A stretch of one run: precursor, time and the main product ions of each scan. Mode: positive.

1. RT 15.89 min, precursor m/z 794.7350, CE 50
110.071;1.00
271.891;0.84
519.239;0.80
744.748;1.00

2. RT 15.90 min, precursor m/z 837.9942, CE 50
110.072;1.00
120.081;0.34
226.997;0.25
635.428;0.31
684.448;0.29

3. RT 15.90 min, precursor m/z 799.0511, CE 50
407.943;0.50
424.922;0.47
654.345;0.56
767.438;1.00

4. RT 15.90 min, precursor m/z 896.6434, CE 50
686.870;0.67
861.438;0.72
893.172;1.00

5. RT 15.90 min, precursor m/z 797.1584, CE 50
467.189;0.46
484.289;0.21
524.246;0.25
538.221;0.28
553.311;0.58
592.316;0.21
637.319;0.26
654.357;1.00
655.363;0.38
656.361;0.28
693.382;0.28
728.900;0.21
749.440;0.25
767.440;0.98
768.444;0.45
772.430;0.27
772.925;0.27
795.405;0.29

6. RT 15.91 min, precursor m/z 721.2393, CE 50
721.318;1.00
767.453;0.65
808.415;0.50
1025.373;0.51
4480.860;0.72

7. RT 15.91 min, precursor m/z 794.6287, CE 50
86.097;0.50
110.071;1.00
306.978;0.42
537.697;0.47
643.742;0.45
769.490;0.53
778.896;0.54

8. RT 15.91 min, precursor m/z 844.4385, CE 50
553.305;0.68
654.361;1.00
813.432;0.63

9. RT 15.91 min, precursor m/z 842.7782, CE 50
654.357;0.84
767.448;1.00

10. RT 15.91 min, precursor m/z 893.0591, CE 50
509.263;0.52
530.293;0.51
654.358;0.59
737.415;0.67
749.449;0.66
767.440;1.00
772.924;0.62
831.494;0.71

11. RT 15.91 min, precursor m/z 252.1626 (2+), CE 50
79.032;0.18
84.081;1.00
117.103;0.29
198.833;0.20

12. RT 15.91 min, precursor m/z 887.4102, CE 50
110.071;1.00
120.081;0.25
129.102;0.31
228.425;0.17
249.537;0.14

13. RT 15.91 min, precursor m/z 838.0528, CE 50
110.071;1.00
120.081;0.37
129.103;0.57
317.239;0.37
675.409;0.36

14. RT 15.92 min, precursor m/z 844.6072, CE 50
467.187;0.80
767.436;0.90
808.958;1.00

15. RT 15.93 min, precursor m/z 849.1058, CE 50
1028.542;0.92
2161.349;1.00

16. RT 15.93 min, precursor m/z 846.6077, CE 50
747.724;1.00

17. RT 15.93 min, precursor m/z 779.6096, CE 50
791.453;0.76
3822.221;1.00
4990.233;0.97

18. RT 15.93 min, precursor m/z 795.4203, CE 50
84.080;0.42
86.097;0.42
110.072;1.00
120.081;0.44
172.844;0.35
217.249;0.35
529.283;0.37

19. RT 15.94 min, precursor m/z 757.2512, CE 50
467.188;0.57
476.262;0.40
524.240;0.38
538.231;0.37
553.314;0.64
621.344;0.34
624.363;0.40
629.332;0.35
637.317;0.46
654.363;1.00
655.362;0.51
656.372;0.41
656.873;0.40
693.384;0.58
693.880;0.32
736.393;0.40
749.451;0.41
750.431;0.45

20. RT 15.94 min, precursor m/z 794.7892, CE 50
86.096;0.59
110.072;1.00
445.286;0.45
495.314;0.48
593.940;0.49

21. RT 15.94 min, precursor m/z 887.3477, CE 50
443.490;0.70
450.527;0.81
463.136;0.76
501.414;1.00
529.427;0.77
531.005;0.89
533.796;0.72
535.358;0.77
545.230;0.75
585.130;0.77
680.066;0.84
690.303;0.92
712.909;0.72
730.987;0.80
761.402;0.76
830.496;0.80
840.397;0.78

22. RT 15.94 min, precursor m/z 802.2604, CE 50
1554.629;0.78
2454.700;1.00
3773.484;0.85
3789.437;0.83

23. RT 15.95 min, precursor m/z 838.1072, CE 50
110.071;1.00
115.836;0.34
120.081;0.63
121.909;0.39
136.940;0.37
158.855;0.42
412.982;0.37
480.923;0.36
511.678;0.38

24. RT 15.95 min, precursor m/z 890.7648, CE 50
400.165;0.26
445.210;0.29
466.275;0.25
467.188;0.29
524.247;0.28
553.307;0.55
637.333;0.34
654.356;1.00
655.361;0.39
749.444;0.33
767.442;0.99
768.443;0.45
772.427;0.34
808.447;0.25
820.483;0.32
821.471;0.27
866.509;0.46
867.504;0.28

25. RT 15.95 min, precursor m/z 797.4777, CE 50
445.211;0.26
467.188;0.39
497.217;0.23
538.229;0.28
553.310;0.52
621.350;0.25
637.327;0.31
654.357;1.00
655.362;0.36
656.364;0.25
693.381;0.27
709.366;0.23
750.429;0.36
767.448;0.69
768.446;0.38
772.926;0.27
773.436;0.26
791.411;0.23

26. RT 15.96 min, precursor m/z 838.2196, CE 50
110.071;1.00
120.080;0.38
129.103;0.31
160.964;0.25
172.170;0.26
182.918;0.28
312.738;0.26

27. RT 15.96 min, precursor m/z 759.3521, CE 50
554.289;1.00
557.597;0.94

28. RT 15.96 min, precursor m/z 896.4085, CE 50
767.442;0.77
865.456;0.75
890.723;1.00

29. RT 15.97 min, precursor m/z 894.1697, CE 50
484.299;0.38
640.199;0.49
655.361;0.53
667.374;0.47
767.444;1.00
878.456;0.45
884.462;0.45

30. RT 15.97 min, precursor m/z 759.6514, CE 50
553.313;0.85
654.356;1.00

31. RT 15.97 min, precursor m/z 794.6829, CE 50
110.071;0.82
213.828;0.66
228.427;1.00

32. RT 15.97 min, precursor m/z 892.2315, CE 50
484.283;0.52
654.354;1.00
767.449;0.91
892.235;0.83

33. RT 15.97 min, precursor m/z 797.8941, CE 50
445.218;0.44
553.304;0.70
654.357;1.00
767.436;0.89
768.429;0.64
768.731;0.53

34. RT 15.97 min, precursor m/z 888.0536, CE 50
110.071;1.00
120.081;0.42
129.103;0.30
163.626;0.14
253.623;0.16

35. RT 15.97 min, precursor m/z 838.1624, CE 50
110.071;1.00
204.056;0.36
243.276;0.39
359.275;0.36
393.399;0.36
476.258;0.37

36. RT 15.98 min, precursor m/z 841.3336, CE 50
412.220;0.22
466.280;0.23
467.188;0.35
524.250;0.24
538.230;0.29
553.316;0.48
554.293;0.22
637.330;0.33
654.356;0.90
655.363;0.31
749.442;0.34
767.441;1.00
768.449;0.48
772.431;0.30
772.929;0.29
773.425;0.23
813.426;0.22
820.487;0.34

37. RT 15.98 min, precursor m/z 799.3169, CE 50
467.185;0.66
495.543;0.44
553.310;0.67
582.271;0.45
654.362;0.53
749.427;0.45
767.442;1.00

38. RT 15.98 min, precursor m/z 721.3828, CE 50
463.249;0.84
567.300;1.00

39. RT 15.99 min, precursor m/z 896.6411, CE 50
654.359;1.00
811.693;0.80

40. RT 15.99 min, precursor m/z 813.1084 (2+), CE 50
159.092;0.85
169.097;1.00
200.331;0.91

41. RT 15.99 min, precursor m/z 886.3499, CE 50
402.913;0.84
413.365;0.80
420.679;1.00
425.155;0.85
492.395;0.84
561.301;0.80
566.299;0.78
643.789;0.80
643.933;1.00
664.344;0.89
669.112;0.81
687.016;0.75
755.017;0.80
757.811;0.90
758.136;0.92
763.412;0.88
801.236;0.88
844.803;0.75

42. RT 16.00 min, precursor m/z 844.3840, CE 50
563.969;0.52
654.368;0.63
767.447;1.00
821.488;0.54

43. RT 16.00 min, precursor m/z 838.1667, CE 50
482.355;1.00

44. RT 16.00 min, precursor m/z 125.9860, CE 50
53.084;0.63
84.960;1.00
108.045;0.88

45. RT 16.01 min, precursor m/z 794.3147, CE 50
84.080;0.39
86.096;0.52
110.071;1.00
129.102;0.46
548.180;0.44
727.667;0.34

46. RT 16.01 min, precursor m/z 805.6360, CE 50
406.226;0.83
406.635;0.79
493.610;0.88
505.051;0.76
572.545;0.77
599.110;0.82
650.093;0.80
745.410;1.00
768.453;0.82
795.955;0.87

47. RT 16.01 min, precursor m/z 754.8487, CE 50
94.980;1.00
105.050;0.80
308.954;0.89
508.557;0.84
523.752;0.89

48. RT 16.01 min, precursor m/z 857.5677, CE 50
577.177;1.00
790.483;0.92

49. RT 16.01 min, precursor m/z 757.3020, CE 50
466.282;0.22
467.189;0.46
515.280;0.22
538.224;0.32
553.316;0.49
654.359;1.00
655.361;0.43
693.377;0.30
749.443;0.36

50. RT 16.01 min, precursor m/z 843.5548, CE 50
445.209;0.39
654.359;1.00
749.437;0.57
767.444;0.75

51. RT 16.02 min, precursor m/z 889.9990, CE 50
405.222;0.22
412.222;0.22
538.228;0.24
553.314;0.46
554.281;0.25
636.845;0.25
654.354;0.86
655.364;0.30
726.380;0.39
757.431;0.22
767.441;1.00
768.440;0.31
772.426;0.34
813.416;0.25
820.481;0.35
831.132;0.25
866.515;0.66
883.483;0.23

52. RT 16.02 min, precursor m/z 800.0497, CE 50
469.265;0.57
796.673;1.00

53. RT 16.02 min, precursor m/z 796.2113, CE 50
482.235;1.00

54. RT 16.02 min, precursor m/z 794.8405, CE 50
84.081;0.70
86.096;0.71
110.072;1.00
259.317;0.51
280.986;0.49

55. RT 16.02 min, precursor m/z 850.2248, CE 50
433.165;0.82
697.624;0.84
761.071;1.00

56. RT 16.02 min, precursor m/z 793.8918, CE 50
84.081;0.64
86.096;0.65
110.071;1.00
416.499;0.54

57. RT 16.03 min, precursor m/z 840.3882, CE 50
654.362;1.00

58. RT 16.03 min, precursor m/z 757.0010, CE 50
450.686;0.53
467.182;0.61
468.192;0.52
476.260;0.51
524.467;0.57
538.225;0.57
654.359;1.00
749.446;0.65
755.068;0.66

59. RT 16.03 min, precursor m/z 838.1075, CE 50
110.071;1.00
120.081;0.39
129.102;0.65
228.420;0.42

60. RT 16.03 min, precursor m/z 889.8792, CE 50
400.164;0.27
412.148;0.26
412.219;0.36
513.256;0.24
524.248;0.42
553.312;0.39
604.625;0.26
654.357;0.66
655.364;0.34
727.388;0.30
749.434;0.33
767.450;1.00
772.930;0.30
774.427;0.27
795.402;0.40
813.426;0.29
820.487;0.39
866.520;0.41

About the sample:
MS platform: Thermo Orbitrap Exploris 240
Run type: pooled QC
This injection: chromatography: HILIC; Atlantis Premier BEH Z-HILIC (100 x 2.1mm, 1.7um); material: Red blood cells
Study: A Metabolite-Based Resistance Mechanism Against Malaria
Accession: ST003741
